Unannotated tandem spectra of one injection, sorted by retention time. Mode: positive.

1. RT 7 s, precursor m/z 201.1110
{101.0907, 5}  {111.0428, 35}  {129.0155, 92}
{147.0618, 8}  {153.1326, 2}  {155.0202, 3}
{157.0450, 3}  {165.0148, 3}  {168.9926, 21}
{173.0850, 5}  {183.0532, 100}

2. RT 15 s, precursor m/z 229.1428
{129.1025, 35}  {141.1375, 4}  {147.0617, 42}
{193.1224, 11}  {197.0723, 3}  {211.1603, 100}

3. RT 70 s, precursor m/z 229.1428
{111.0802, 5}  {129.1013, 34}  {147.0725, 43}
{183.0477, 2}  {193.1259, 13}  {196.9908, 3}
{211.1419, 100}

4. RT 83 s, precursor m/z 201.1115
{111.0963, 29}  {129.0900, 100}  {147.0746, 8}
{153.1168, 3}  {155.0623, 3}  {157.0397, 2}
{165.1427, 3}  {169.0133, 19}  {173.0915, 4}
{183.1213, 96}

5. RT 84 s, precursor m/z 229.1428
{111.0972, 7}  {129.1024, 36}  {141.1570, 5}
{147.0783, 41}  {183.0374, 5}  {193.1122, 11}
{196.9471, 3}  {201.0961, 2}  {211.1401, 100}

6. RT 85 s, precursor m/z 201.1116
{101.1274, 4}  {111.0878, 29}  {129.0780, 97}
{147.0779, 6}  {155.0183, 4}  {165.1144, 3}
{169.0117, 17}  {173.0573, 5}  {183.1053, 100}

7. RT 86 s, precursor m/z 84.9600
{55.0856, 18}  {59.0795, 14}  {64.0896, 20}
{67.0826, 100}  {73.0688, 29}

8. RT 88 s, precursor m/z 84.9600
{55.0532, 11}  {57.0899, 100}  {58.0789, 6}
{67.1136, 43}  {71.1426, 10}

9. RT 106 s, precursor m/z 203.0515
{81.0503, 13}  {82.9698, 11}  {113.1047, 2}
{129.1092, 11}  {143.0325, 100}  {159.1684, 5}
{185.1336, 20}

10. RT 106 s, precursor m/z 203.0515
{81.0220, 10}  {83.0747, 15}  {99.0521, 3}
{112.9980, 3}  {143.0339, 100}  {147.0952, 3}
{157.2056, 3}  {158.1179, 11}  {185.0596, 17}

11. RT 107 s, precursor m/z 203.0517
{80.9831, 3}  {83.0740, 6}  {113.0754, 12}
{143.0135, 100}  {157.1584, 3}  {185.0254, 26}

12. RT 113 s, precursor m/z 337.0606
{132.0421, 8}  {138.1346, 7}  {146.0258, 5}
{175.0910, 22}  {203.0834, 100}  {204.0292, 70}
{217.0777, 63}  {221.1151, 11}  {233.1068, 19}
{247.1090, 88}  {275.1570, 7}  {279.1337, 57}
{291.0894, 14}  {293.1606, 11}

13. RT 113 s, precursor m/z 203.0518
{83.0545, 11}  {112.9238, 5}  {116.1511, 9}
{143.0125, 100}  {157.0822, 19}  {158.1964, 23}
{175.1905, 10}  {185.0652, 31}  {186.1909, 10}

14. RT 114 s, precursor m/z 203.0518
{113.1283, 9}  {116.1068, 100}  {132.0703, 7}
{143.1651, 29}  {159.2076, 5}  {172.2106, 80}
{176.0316, 3}  {185.1588, 31}  {186.2340, 3}

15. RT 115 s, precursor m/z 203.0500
{70.0044, 8}  {88.0771, 31}  {116.0901, 47}
{133.0686, 33}  {143.1137, 11}  {158.0969, 59}
{172.0848, 100}  {185.0765, 8}

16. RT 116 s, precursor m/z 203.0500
{88.1221, 28}  {100.1060, 17}  {115.0699, 24}
{116.0935, 41}  {126.1645, 13}  {132.0721, 3}
{133.1617, 30}  {143.0988, 10}  {144.0987, 4}
{158.1166, 40}  {172.1105, 100}  {175.0807, 3}
{185.0882, 25}  {186.1545, 4}

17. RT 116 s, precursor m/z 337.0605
{132.0703, 9}  {138.1367, 8}  {146.0863, 5}
{175.1111, 23}  {203.1303, 100}  {204.0413, 70}
{217.1127, 66}  {221.1167, 13}  {233.1145, 18}
{247.1570, 94}  {275.1513, 7}  {279.1443, 64}
{291.1532, 13}  {293.1511, 12}

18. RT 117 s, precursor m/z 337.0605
{132.0801, 8}  {138.0938, 8}  {160.0781, 4}
{175.0882, 23}  {203.1106, 100}  {204.0372, 72}
{217.0853, 68}  {221.0981, 10}  {233.1024, 19}
{247.1285, 92}  {275.1162, 6}  {279.1353, 62}
{291.1217, 12}  {293.1398, 12}

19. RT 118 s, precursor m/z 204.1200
{60.0694, 14}  {85.0394, 100}  {144.0854, 6}
{145.0129, 83}

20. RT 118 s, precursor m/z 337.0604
{132.0168, 8}  {138.0548, 8}  {175.0449, 23}
{178.0063, 5}  {203.0697, 100}  {203.9886, 74}
{217.0549, 66}  {221.0685, 13}  {233.0715, 17}
{247.0818, 95}  {275.1105, 7}  {279.1028, 65}
{291.0937, 14}  {293.1096, 13}

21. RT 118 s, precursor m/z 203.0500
{100.0948, 70}  {113.1054, 6}  {116.1574, 39}
{125.1510, 25}  {126.1326, 33}  {130.1058, 4}
{133.1156, 55}  {143.0354, 53}  {158.1302, 62}
{160.0099, 6}  {172.0952, 100}  {174.9678, 4}
{185.0955, 70}  {186.2228, 18}

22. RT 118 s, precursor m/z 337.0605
{132.0858, 9}  {138.1039, 8}  {146.1036, 5}
{175.0696, 25}  {203.0941, 100}  {204.0594, 76}
{217.1025, 65}  {221.1428, 12}  {233.1088, 22}
{247.1091, 93}  {275.1057, 7}  {279.1404, 64}
{291.1168, 13}  {293.1404, 12}

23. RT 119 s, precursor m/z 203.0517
{87.0790, 3}  {100.0691, 56}  {112.9858, 6}
{115.1494, 39}  {116.1391, 88}  {126.0981, 12}
{130.1195, 4}  {143.1406, 89}  {158.1362, 73}
{159.2036, 14}  {161.1499, 9}  {164.9706, 3}
{172.2023, 100}  {185.1827, 79}

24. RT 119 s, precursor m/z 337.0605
{132.0609, 8}  {138.1102, 7}  {175.1077, 24}
{178.0792, 5}  {203.1435, 100}  {204.0733, 72}
{217.0945, 70}  {221.1135, 12}  {233.1425, 19}
{247.1543, 100}  {275.1608, 6}  {279.1767, 69}
{291.1540, 16}  {293.1907, 11}

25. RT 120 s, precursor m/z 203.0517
{83.0945, 4}  {116.0926, 26}  {133.1754, 28}
{142.9760, 94}  {146.0429, 5}  {157.1528, 6}
{158.1168, 85}  {160.0396, 3}  {171.1692, 5}
{172.1686, 100}  {173.2158, 2}  {175.1822, 8}
{185.1267, 61}  {186.2340, 30}

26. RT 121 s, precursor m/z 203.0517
{70.0213, 4}  {72.0540, 4}  {88.1254, 43}
{110.9371, 4}  {126.1038, 14}  {133.1468, 36}
{156.0303, 4}  {158.0950, 36}  {159.1902, 4}
{160.0928, 7}  {172.1225, 100}  {175.1400, 29}
{185.1911, 47}  {186.1442, 24}

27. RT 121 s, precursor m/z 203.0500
{82.9382, 6}  {85.0079, 5}  {100.1053, 37}
{113.1369, 3}  {116.1061, 26}  {128.1020, 7}
{133.1501, 41}  {143.0954, 65}  {158.1496, 67}
{172.0440, 100}  {185.0424, 49}  {186.2308, 3}
{188.2279, 3}  {193.0857, 3}

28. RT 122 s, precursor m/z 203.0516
{69.8805, 2}  {85.0835, 3}  {113.1315, 12}
{115.1339, 20}  {133.1350, 33}  {143.0744, 72}
{146.0984, 6}  {158.1308, 60}  {159.1139, 9}
{160.1127, 2}  {172.2101, 97}  {175.0420, 5}
{185.1926, 100}

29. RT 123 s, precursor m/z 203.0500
{81.0928, 7}  {100.1110, 35}  {116.1423, 51}
{125.1520, 12}  {134.1125, 5}  {143.0273, 64}
{146.0788, 4}  {156.1635, 4}  {166.9525, 5}
{172.2022, 59}  {173.0368, 3}  {175.1648, 7}
{185.1059, 100}  {186.1548, 10}

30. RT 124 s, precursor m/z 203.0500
{80.9747, 6}  {116.1331, 72}  {125.1451, 27}
{131.1658, 4}  {143.0920, 100}  {144.0945, 8}
{158.1441, 76}  {159.1346, 15}  {160.1678, 9}
{171.0468, 5}  {172.1926, 82}  {175.1407, 12}
{185.1438, 80}  {186.1106, 15}

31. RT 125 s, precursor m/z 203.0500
{83.0603, 7}  {115.1284, 12}  {131.0902, 4}
{133.1396, 56}  {143.1013, 100}  {146.1122, 7}
{158.1996, 71}  {167.0526, 5}  {172.2229, 25}
{175.1936, 4}  {185.1216, 96}  {186.1731, 57}
{188.0969, 5}  {201.1368, 5}

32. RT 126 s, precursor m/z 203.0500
{82.9704, 9}  {100.0532, 47}  {111.0907, 3}
{115.1246, 3}  {116.1570, 30}  {133.1176, 18}
{143.1375, 71}  {157.1662, 7}  {158.1375, 74}
{164.9591, 5}  {172.1331, 100}  {175.2172, 5}
{184.9955, 64}  {186.1165, 8}

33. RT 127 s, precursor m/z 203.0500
{88.1218, 29}  {90.0050, 4}  {102.0299, 4}
{113.1118, 6}  {116.1272, 46}  {130.1667, 13}
{133.1384, 32}  {143.0947, 71}  {157.1212, 3}
{158.1931, 77}  {159.2020, 2}  {172.0811, 100}
{175.1862, 7}  {185.1029, 88}

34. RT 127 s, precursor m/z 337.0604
{132.0822, 8}  {138.1031, 7}  {175.0779, 23}
{178.0375, 5}  {203.0936, 100}  {204.0219, 69}
{217.0894, 63}  {221.0883, 11}  {233.1061, 20}
{247.1230, 89}  {275.1432, 6}  {279.1417, 62}
{291.1084, 12}  {293.1691, 12}

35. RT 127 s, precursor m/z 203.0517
{88.1184, 19}  {116.1322, 33}  {126.9995, 3}
{140.1633, 5}  {143.1481, 34}  {146.1276, 6}
{160.1396, 8}  {172.0883, 100}  {173.0654, 3}
{175.2011, 3}  {185.1880, 47}  {186.0671, 16}
{188.1665, 4}

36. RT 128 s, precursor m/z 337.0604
{132.0473, 8}  {138.0941, 7}  {146.0496, 4}
{175.0617, 25}  {203.1185, 100}  {204.0488, 68}
{217.0867, 63}  {221.1250, 10}  {233.1061, 19}
{247.1161, 92}  {275.1500, 7}  {279.1226, 55}
{291.1254, 12}  {293.1410, 12}

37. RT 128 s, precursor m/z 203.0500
{113.0828, 10}  {116.0867, 30}  {127.1699, 5}
{141.1261, 5}  {143.0914, 100}  {146.1219, 4}
{159.0848, 3}  {172.1096, 89}  {175.1137, 7}
{185.1330, 61}  {186.1237, 6}

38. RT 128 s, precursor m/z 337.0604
{132.0815, 7}  {138.0836, 7}  {146.0541, 4}
{175.0622, 24}  {203.1078, 100}  {204.0227, 68}
{217.0857, 62}  {221.1862, 10}  {233.0978, 18}
{247.1058, 91}  {275.1169, 5}  {279.1676, 62}
{291.1209, 13}  {293.1650, 11}

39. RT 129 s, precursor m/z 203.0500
{100.1331, 48}  {115.1173, 32}  {116.1118, 84}
{125.1664, 42}  {130.0685, 12}  {133.1181, 97}
{143.0277, 59}  {146.1420, 11}  {158.1924, 50}
{160.1420, 14}  {172.0966, 83}  {175.1360, 27}
{185.0886, 100}  {186.0869, 22}

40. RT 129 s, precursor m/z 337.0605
{132.0685, 7}  {138.1341, 8}  {146.0586, 4}
{175.0969, 25}  {203.1096, 100}  {204.0333, 74}
{217.1180, 63}  {221.1125, 12}  {233.0905, 19}
{247.1425, 89}  {275.1074, 7}  {279.1420, 63}
{291.1212, 13}  {293.1766, 11}

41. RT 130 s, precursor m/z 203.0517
{81.0040, 8}  {88.1176, 17}  {113.1234, 4}
{116.1412, 80}  {143.0414, 73}  {145.9756, 4}
{158.0691, 100}  {159.0499, 18}  {164.8737, 4}
{172.1352, 92}  {173.1725, 4}  {175.1538, 17}
{185.1347, 53}  {187.9573, 4}

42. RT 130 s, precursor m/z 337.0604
{132.0391, 8}  {138.1674, 6}  {146.0788, 5}
{175.0863, 24}  {203.0929, 100}  {203.9988, 66}
{217.0706, 60}  {221.0854, 12}  {233.0718, 20}
{247.1123, 91}  {275.1228, 7}  {279.0988, 63}
{291.0952, 13}  {293.1323, 12}

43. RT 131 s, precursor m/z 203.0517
{86.0888, 8}  {113.0880, 8}  {115.0585, 30}
{116.0601, 38}  {126.1248, 23}  {133.0442, 44}
{143.0962, 68}  {158.2014, 100}  {159.1428, 12}
{161.1172, 10}  {172.1603, 89}  {174.9866, 17}
{185.1632, 32}  {186.0616, 9}

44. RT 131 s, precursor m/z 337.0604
{132.0446, 8}  {138.0931, 8}  {146.0688, 4}
{175.0790, 23}  {203.1225, 100}  {204.0294, 69}
{217.1042, 63}  {221.1300, 11}  {233.1041, 22}
{247.1157, 88}  {275.1390, 7}  {279.1356, 61}
{291.1418, 14}  {293.1754, 13}

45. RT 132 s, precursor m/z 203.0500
{114.0631, 13}  {116.0554, 58}  {133.1442, 57}
{143.0537, 67}  {147.1878, 5}  {158.1202, 73}
{159.1681, 9}  {160.1214, 17}  {167.1811, 6}
{172.0842, 91}  {175.0646, 12}  {185.1246, 100}
{188.1837, 9}

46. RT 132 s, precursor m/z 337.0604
{132.0633, 8}  {138.0946, 8}  {146.0573, 5}
{175.0955, 25}  {203.0618, 100}  {204.0202, 75}
{217.1093, 69}  {221.0926, 12}  {233.0931, 22}
{247.1321, 93}  {275.1341, 6}  {279.1351, 67}
{291.1108, 15}  {293.1582, 11}

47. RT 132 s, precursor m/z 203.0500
{83.0033, 5}  {113.1057, 8}  {116.1554, 74}
{132.0750, 18}  {143.0680, 85}  {143.8751, 7}
{146.1582, 22}  {159.1770, 13}  {172.1997, 100}
{175.1316, 24}  {185.1835, 81}  {186.2086, 7}
{188.1007, 8}

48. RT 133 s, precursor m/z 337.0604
{132.0479, 9}  {138.0609, 7}  {146.0351, 4}
{175.0688, 24}  {203.0806, 100}  {204.0126, 74}
{217.0604, 64}  {221.0881, 12}  {233.0660, 23}
{247.0851, 92}  {275.0938, 6}  {279.1046, 61}
{291.1318, 12}  {293.1557, 12}

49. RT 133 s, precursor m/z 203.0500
{72.1070, 5}  {116.1264, 52}  {125.1460, 7}
{130.1718, 9}  {132.1677, 7}  {133.1265, 40}
{139.1713, 6}  {143.1142, 66}  {158.1951, 100}
{159.0984, 5}  {160.0952, 10}  {175.0279, 9}
{185.1146, 100}  {186.1300, 12}

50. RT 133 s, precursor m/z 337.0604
{132.0520, 7}  {138.0952, 7}  {146.0651, 5}
{175.0885, 24}  {203.1045, 100}  {204.0444, 70}
{217.1006, 63}  {221.1165, 11}  {233.1068, 20}
{247.1408, 93}  {275.1382, 6}  {279.1710, 63}
{291.1237, 12}  {293.1627, 12}

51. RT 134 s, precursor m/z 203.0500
{115.1284, 48}  {116.0307, 73}  {126.1163, 28}
{130.1711, 22}  {131.9888, 5}  {133.1787, 53}
{143.0783, 45}  {157.0367, 9}  {159.1414, 13}
{160.1289, 18}  {172.1469, 84}  {175.1204, 40}
{185.0371, 100}  {186.1150, 29}

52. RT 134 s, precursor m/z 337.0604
{132.0694, 8}  {138.1160, 9}  {146.1058, 5}
{175.1194, 24}  {203.1103, 100}  {204.0556, 74}
{217.1151, 67}  {221.1016, 13}  {233.0976, 21}
{247.1544, 94}  {275.1433, 7}  {279.1460, 64}
{291.1378, 11}  {293.1619, 13}

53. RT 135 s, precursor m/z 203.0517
{113.1128, 6}  {115.1196, 27}  {116.1589, 59}
{118.0175, 11}  {126.0511, 8}  {143.0857, 38}
{157.1313, 14}  {158.1524, 54}  {159.1630, 9}
{160.0637, 29}  {172.1787, 100}  {175.1580, 32}
{185.1388, 95}  {186.2298, 33}

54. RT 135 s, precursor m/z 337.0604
{132.0642, 6}  {138.1092, 7}  {146.0952, 5}
{175.1099, 24}  {203.1281, 100}  {204.0447, 74}
{217.0916, 61}  {221.0857, 12}  {233.1129, 17}
{247.1545, 90}  {275.1653, 7}  {279.1578, 60}
{291.1044, 12}  {293.1759, 11}

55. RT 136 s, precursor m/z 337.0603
{132.0388, 9}  {138.0508, 7}  {146.0215, 5}
{175.0812, 24}  {203.0965, 100}  {204.0199, 70}
{217.0798, 67}  {221.0894, 11}  {233.0672, 19}
{247.1028, 89}  {275.1222, 7}  {279.1013, 61}
{291.1018, 11}  {293.1341, 10}

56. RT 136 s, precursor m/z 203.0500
{62.9890, 5}  {114.1509, 5}  {125.0697, 22}
{133.1563, 22}  {143.1232, 64}  {144.1866, 5}
{146.0580, 11}  {157.0518, 14}  {158.1856, 67}
{171.0674, 8}  {172.1068, 100}  {184.1131, 5}
{185.1788, 79}  {189.0301, 5}

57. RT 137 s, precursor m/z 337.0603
{132.0446, 8}  {138.1188, 8}  {146.0286, 4}
{175.0838, 23}  {203.0880, 100}  {204.0106, 68}
{217.0566, 61}  {221.0741, 11}  {233.0895, 19}
{247.0986, 84}  {275.1181, 6}  {279.1442, 59}
{291.1229, 11}  {293.1295, 12}

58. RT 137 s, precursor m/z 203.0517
{100.0617, 78}  {125.1279, 29}  {126.0705, 22}
{130.1042, 17}  {133.1421, 39}  {143.1560, 70}
{158.1907, 70}  {159.0967, 21}  {160.1558, 20}
{171.1680, 16}  {172.0619, 100}  {175.1335, 36}
{185.1629, 100}  {186.2202, 13}

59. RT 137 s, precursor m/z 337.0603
{132.0080, 8}  {138.0837, 8}  {175.0676, 23}
{178.1183, 5}  {203.0529, 100}  {203.9984, 74}
{217.0742, 65}  {221.0612, 12}  {233.0912, 21}
{247.0904, 93}  {275.0996, 7}  {279.1006, 61}
{291.0998, 10}  {293.1418, 12}

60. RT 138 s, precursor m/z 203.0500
{83.0997, 11}  {88.0768, 43}  {115.1006, 18}
{116.1565, 100}  {131.1444, 9}  {133.1089, 38}
{143.1349, 93}  {147.0744, 9}  {157.1761, 9}
{158.1182, 96}  {166.9953, 11}  {172.0832, 74}
{175.0439, 24}  {185.0856, 89}

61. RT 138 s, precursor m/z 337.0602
{132.0210, 7}  {138.0724, 6}  {146.0440, 5}
{175.0764, 24}  {203.0892, 100}  {204.0241, 70}
{217.0846, 64}  {221.0992, 12}  {233.0868, 21}
{247.1132, 88}  {275.1250, 7}  {279.1169, 59}
{291.1083, 10}  {293.1338, 12}

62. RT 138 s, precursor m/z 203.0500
{88.1126, 7}  {113.1394, 4}  {121.0869, 6}
{126.0787, 22}  {130.0974, 6}  {133.1207, 46}
{139.0117, 6}  {143.1756, 69}  {146.0565, 7}
{159.1718, 19}  {160.1596, 7}  {172.0964, 91}
{175.1847, 26}  {185.0862, 100}

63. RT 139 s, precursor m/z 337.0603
{132.0285, 8}  {138.1148, 7}  {146.0595, 5}
{175.0685, 24}  {203.0807, 100}  {204.0085, 69}
{217.0753, 62}  {221.0610, 12}  {233.0833, 20}
{247.1062, 89}  {275.1227, 6}  {279.1229, 60}
{291.1189, 10}  {293.1197, 10}

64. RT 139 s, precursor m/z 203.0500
{84.0917, 5}  {116.1260, 53}  {126.1402, 15}
{133.1474, 29}  {135.1788, 5}  {143.1482, 34}
{146.0425, 15}  {155.0366, 5}  {157.0842, 15}
{158.2062, 66}  {172.1744, 60}  {175.0733, 26}
{185.0897, 100}  {186.1397, 21}

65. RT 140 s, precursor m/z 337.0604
{132.0493, 8}  {138.1007, 9}  {146.0538, 4}
{175.1013, 24}  {203.0997, 100}  {204.0363, 72}
{217.1110, 65}  {221.1099, 13}  {233.1046, 21}
{247.1321, 91}  {275.1490, 7}  {279.1524, 60}
{291.1382, 10}  {293.1804, 13}

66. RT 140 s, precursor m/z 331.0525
{198.1559, 6}  {225.0287, 11}  {241.1971, 2}
{269.1877, 24}  {271.0300, 8}  {273.1628, 8}
{287.1125, 100}  {293.0899, 4}  {295.0125, 3}
{299.1057, 2}  {313.2946, 6}

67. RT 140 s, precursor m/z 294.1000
{132.0665, 18}  {133.0780, 11}  {160.0755, 100}
{161.0514, 85}  {247.1212, 6}  {248.1291, 12}

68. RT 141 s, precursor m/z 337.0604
{132.0292, 8}  {138.0744, 7}  {146.0592, 5}
{175.0697, 24}  {203.0844, 100}  {204.0285, 75}
{217.0797, 67}  {221.0888, 12}  {233.0792, 19}
{247.1058, 89}  {275.0996, 5}  {279.1429, 64}
{291.0905, 10}  {293.1464, 12}

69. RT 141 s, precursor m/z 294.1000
{132.1066, 18}  {133.0801, 9}  {160.0674, 100}
{161.0853, 80}  {247.1555, 6}  {248.1532, 13}

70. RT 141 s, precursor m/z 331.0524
{197.9853, 5}  {225.1932, 10}  {232.9971, 2}
{241.0097, 4}  {251.1597, 3}  {255.2402, 5}
{269.0820, 18}  {271.1353, 3}  {273.0474, 11}
{285.1955, 6}  {287.1271, 100}  {293.1447, 6}
{294.9769, 5}  {313.3832, 5}

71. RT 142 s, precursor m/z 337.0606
{132.0509, 7}  {138.0992, 7}  {146.0992, 5}
{175.0835, 23}  {203.1090, 100}  {204.0209, 69}
{217.1123, 65}  {221.0998, 13}  {233.1094, 18}
{247.1430, 87}  {275.1377, 6}  {279.1223, 61}
{291.1191, 9}  {293.1461, 11}

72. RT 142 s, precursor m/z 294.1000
{132.1030, 19}  {133.0923, 9}  {160.0496, 100}
{161.0496, 75}  {247.1828, 6}  {248.1498, 12}

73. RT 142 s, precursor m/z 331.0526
{198.0113, 3}  {225.1397, 12}  {253.0887, 5}
{269.1413, 24}  {271.0271, 3}  {273.0604, 7}
{287.0889, 100}  {287.7499, 6}  {295.0643, 4}
{313.3293, 5}

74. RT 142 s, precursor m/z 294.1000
{132.0949, 17}  {133.1086, 8}  {160.0619, 100}
{161.0700, 66}  {247.2010, 6}  {248.1495, 9}

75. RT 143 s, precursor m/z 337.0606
{132.0431, 7}  {138.1132, 8}  {146.0348, 4}
{175.0761, 24}  {203.0975, 100}  {204.0281, 69}
{217.0764, 63}  {221.0952, 12}  {233.0962, 19}
{247.1079, 83}  {275.1153, 6}  {279.1257, 56}
{291.1447, 9}  {293.1628, 11}

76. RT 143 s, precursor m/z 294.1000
{132.0841, 18}  {133.0945, 10}  {160.0485, 100}
{161.0358, 76}  {247.0931, 6}  {248.1386, 12}

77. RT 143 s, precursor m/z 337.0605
{132.0095, 8}  {138.0785, 7}  {146.0414, 4}
{175.0509, 26}  {203.0922, 100}  {203.9930, 68}
{217.0481, 61}  {221.0784, 10}  {233.0631, 19}
{247.0765, 85}  {275.1474, 7}  {279.1110, 60}
{291.1082, 9}  {293.1004, 10}

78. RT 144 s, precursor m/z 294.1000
{132.0765, 19}  {133.0889, 11}  {160.0621, 100}
{161.0490, 80}  {247.1008, 6}  {248.0998, 11}

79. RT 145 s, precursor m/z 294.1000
{132.0878, 18}  {133.0845, 10}  {160.0802, 100}
{161.0524, 78}  {247.1353, 6}  {248.1431, 12}

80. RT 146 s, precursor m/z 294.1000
{132.1179, 19}  {133.0834, 10}  {160.0738, 100}
{161.0579, 74}  {247.1496, 6}  {248.1651, 10}

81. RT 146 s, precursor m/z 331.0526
{197.9484, 4}  {207.0900, 2}  {225.1566, 12}
{251.1263, 3}  {255.1678, 3}  {269.1230, 32}
{271.0907, 3}  {273.1989, 5}  {287.1554, 100}

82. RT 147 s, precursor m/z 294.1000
{132.0678, 17}  {133.0925, 6}  {160.0701, 100}
{161.0429, 48}  {247.1272, 8}  {248.1124, 6}

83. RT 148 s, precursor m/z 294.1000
{132.0962, 18}  {133.0848, 8}  {160.1045, 100}
{161.0703, 64}  {247.1139, 6}  {248.1585, 10}

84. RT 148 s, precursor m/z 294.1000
{132.1068, 17}  {133.1001, 8}  {160.0584, 100}
{161.0852, 59}  {247.1521, 6}  {248.1600, 10}

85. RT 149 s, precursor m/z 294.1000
{132.0948, 18}  {133.0775, 9}  {160.0482, 100}
{161.0320, 68}  {247.1379, 6}  {248.1157, 10}

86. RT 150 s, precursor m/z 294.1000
{132.0905, 19}  {133.1016, 8}  {160.0550, 100}
{161.0519, 56}  {247.1241, 7}  {248.1482, 7}

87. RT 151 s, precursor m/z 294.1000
{132.0702, 18}  {133.0814, 8}  {160.0754, 100}
{161.0373, 68}  {247.1122, 7}  {248.1275, 11}

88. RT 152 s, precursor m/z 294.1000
{132.0822, 20}  {133.0797, 10}  {160.0739, 100}
{161.0363, 76}  {247.1143, 6}  {248.1329, 11}

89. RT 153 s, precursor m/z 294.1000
{132.0725, 19}  {133.0793, 7}  {160.0646, 100}
{161.0383, 56}  {247.1219, 7}  {248.1351, 7}

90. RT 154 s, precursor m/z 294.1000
{132.1131, 18}  {133.1072, 9}  {160.0946, 100}
{161.0805, 70}  {247.1600, 7}  {248.1672, 9}

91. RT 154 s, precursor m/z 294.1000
{132.1064, 18}  {133.0882, 9}  {160.0813, 100}
{161.0505, 61}  {247.1520, 7}  {248.1490, 10}

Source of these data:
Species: Homo sapiens
MS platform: LTQ Orbitrap Velos (Thermo Scientific)
Sample: material: maternal plasma
Data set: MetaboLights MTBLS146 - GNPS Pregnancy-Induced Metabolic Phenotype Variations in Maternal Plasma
